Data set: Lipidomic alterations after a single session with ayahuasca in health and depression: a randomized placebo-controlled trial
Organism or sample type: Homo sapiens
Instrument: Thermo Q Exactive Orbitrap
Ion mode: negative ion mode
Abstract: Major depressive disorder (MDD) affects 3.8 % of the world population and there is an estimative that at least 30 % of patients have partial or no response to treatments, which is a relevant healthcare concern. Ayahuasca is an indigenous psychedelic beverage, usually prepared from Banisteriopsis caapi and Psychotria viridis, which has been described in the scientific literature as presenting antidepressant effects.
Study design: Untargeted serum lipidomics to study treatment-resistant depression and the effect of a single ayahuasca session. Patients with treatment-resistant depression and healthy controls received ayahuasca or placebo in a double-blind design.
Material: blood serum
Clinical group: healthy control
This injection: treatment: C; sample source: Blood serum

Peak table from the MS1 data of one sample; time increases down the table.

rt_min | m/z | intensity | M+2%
13.46 | 237.9927 | 4.7e5 | -
13.46 | 498.9664 | 3.2e5 | -
13.46 | 617.9590 | 2.9e5 | -
13.46 | 478.2296 | 2.6e5 | -
13.46 | 623.9763 | 2.1e5 | -
13.46 | 758.9595 | 1.7e5 | -
13.46 | 156.0013 | 1.4e5 | -
13.48 | 379.0038 | 5.0e5 | -
13.48 | 314.9803 | 4.8e5 | -
13.48 | 536.9745 | 4.4e5 | -
13.48 | 203.9827 | 3.7e5 | -
13.48 | 814.9450 | 2.8e5 | -
13.48 | 763.0132 | 2.7e5 | -
13.48 | 912.9196 | 2.5e5 | -
13.48 | 436.1824 | 2.4e5 | -
13.48 | 382.9821 | 2.3e5 | -
13.48 | 584.9920 | 1.9e5 | -
13.48 | 351.9516 | 1.8e5 | -
13.48 | 630.9590 | 1.6e5 | -
13.48 | 461.0062 | 1.4e5 | -
13.49 | 472.9693 | 4.9e5 | -
13.49 | 618.9773 | 4.2e5 | -
13.49 | 542.9922 | 3.6e5 | -
13.49 | 732.9440 | 3.2e5 | -
13.49 | 219.9991 | 3.0e5 | -
13.49 | 425.0404 | 2.7e5 | -
13.49 | 502.9883 | 2.5e5 | -
13.49 | 276.9313 | 2.4e5 | -
13.49 | 232.9789 | 2.4e5 | -
13.49 | 407.1845 | 2.0e5 | -
13.49 | 367.0291 | 1.9e5 | -
13.49 | 583.0297 | 1.5e5 | -
13.50 | 636.9748 | 2.5e5 | -
13.50 | 508.2395 | 2.0e5 | -
13.50 | 194.9281 | 1.8e5 | -
13.50 | 343.1762 | 1.6e5 | -
13.51 | 363.0078 | 3.5e5 | -
13.51 | 860.9935 | 3.1e5 | -
13.51 | 552.2662 | 2.2e5 | -
13.51 | 675.9951 | 2.2e5 | -
13.52 | 224.9929 | 4.8e5 | -
13.52 | 756.9959 | 4.3e5 | -
13.52 | 174.9924 | 3.7e5 | -
13.52 | 345.0346 | 3.3e5 | -
13.52 | 220.0106 | 2.7e5 | -
13.52 | 201.0352 | 2.5e5 | -
13.52 | 362.0152 | 1.8e5 | -
13.52 | 393.1688 | 1.7e5 | -
13.52 | 429.2131 | 1.6e5 | -
13.54 | 189.9796 | 3.0e5 | -
13.54 | 473.2759 | 2.5e5 | -
13.54 | 417.2495 | 2.2e5 | -
13.54 | 379.9887 | 2.1e5 | -
13.54 | 843.6585 | 1.8e5 | -
13.55 | 157.0355 | 2.3e5 | -
13.55 | 525.2476 | 1.9e5 | -
13.55 | 855.9809 | 1.5e5 | -
13.55 | 397.1634 | 1.4e5 | -
13.55 | 305.1607 | 1.2e5 | -
13.56 | 433.2444 | 2.1e5 | -
13.56 | 423.1795 | 2.1e5 | -
13.56 | 419.2289 | 1.9e5 | -
13.56 | 296.0656 | 1.6e5 | -
13.56 | 283.1554 | 1.2e5 | -
13.57 | 776.6154 | 4.0e5 | -
13.57 | 752.5703 | 2.7e5 | -
13.57 | 539.3459 | 2.2e5 | -
13.57 | 483.3097 | 1.9e5 | -
13.57 | 561.3277 | 1.4e5 | -
13.57 | 340.2034 | 1.3e5 | -
13.58 | 670.5746 | 2.7e5 | -
13.58 | 140.9724 | 2.0e5 | -
13.58 | 303.1450 | 1.8e5 | -
13.58 | 227.0353 | 1.6e5 | -
13.58 | 496.2404 | 1.6e5 | -
13.58 | 379.0550 | 1.5e5 | -
13.58 | 489.2703 | 1.2e5 | -
13.60 | 221.9994 | 3.2e5 | -
13.60 | 661.5483 | 2.5e5 | -
13.60 | 445.2445 | 2.2e5 | -
13.60 | 616.9885 | 2.1e5 | -
13.60 | 594.3131 | 2.0e5 | -
13.60 | 780.5905 | 2.0e5 | -
13.60 | 403.2339 | 1.8e5 | -
13.60 | 117.0558 | 1.6e5 | -
13.60 | 538.2510 | 1.5e5 | -
13.60 | 487.2910 | 1.4e5 | -
13.60 | 567.2933 | 1.3e5 | -
13.61 | 264.9463 | 3.6e5 | -
13.61 | 467.3147 | 2.5e5 | -
13.61 | 494.2242 | 2.4e5 | -
13.61 | 371.2076 | 1.6e5 | -
13.61 | 540.2662 | 1.4e5 | -
13.61 | 341.1373 | 1.2e5 | -
13.62 | 974.5652 | 2.0e5 | -
13.62 | 197.1186 | 1.4e5 | -
13.63 | 125.8997 | 2.7e5 | -
13.63 | 329.1607 | 2.4e5 | -
13.63 | 433.2082 | 2.0e5 | -
13.63 | 509.2524 | 2.0e5 | -
